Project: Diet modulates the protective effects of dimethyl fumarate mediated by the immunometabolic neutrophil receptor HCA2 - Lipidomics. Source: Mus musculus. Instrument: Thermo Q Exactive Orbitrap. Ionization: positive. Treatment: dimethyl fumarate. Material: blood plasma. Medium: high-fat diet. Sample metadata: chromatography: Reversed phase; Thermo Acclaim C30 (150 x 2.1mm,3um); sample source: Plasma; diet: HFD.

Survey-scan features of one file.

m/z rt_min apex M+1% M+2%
1991.809 22.05 5.5e5 - -
1361.275 22.05 4.5e5 - -
970.916 22.10 5.8e6 66 -
645.619 22.10 4.5e6 46 -
397.383 22.10 2.8e6 - -
994.919 22.10 2.4e6 71 -
922.879 22.10 1.6e6 57 -
948.897 22.10 1.6e6 63 -
947.839 22.10 1.4e6 60 -
973.857 22.10 1.0e6 73 -
954.891 22.10 5.4e5 - -
949.858 22.15 6.0e6 68 -
975.872 22.15 1.9e6 65 -
875.846 22.15 1.4e6 68 -
927.876 22.15 1.3e6 70 -
901.861 22.15 1.1e6 - -
974.913 22.15 1.1e6 52 -
605.552 22.15 7.5e5 55 -
643.603 22.15 6.9e5 - -
999.873 22.15 6.2e5 92 -
982.920 22.15 2.6e5 - -
923.843 22.20 8.5e6 64 -
621.619 22.20 5.8e6 - -
871.812 22.20 4.7e6 58 -
1352.221 22.20 8.8e5 97 -
623.626 22.20 6.2e5 - -
1020.937 22.20 5.7e5 - -
944.849 22.20 5.5e5 65 -
1375.299 22.20 4.3e5 - -
874.859 22.20 3.5e5 - -
623.578 22.20 2.3e5 - -
949.805 22.20 2.0e5 - -
988.928 22.25 2.0e6 65 -
962.913 22.25 1.9e6 66 -
1354.238 22.25 1.5e6 95 48
701.622 22.25 9.8e5 48 -
1014.944 22.25 6.8e5 70 -
967.869 22.25 5.4e5 - -
823.516 22.25 2.3e5 - -
1368.254 22.25 2.1e5 - -
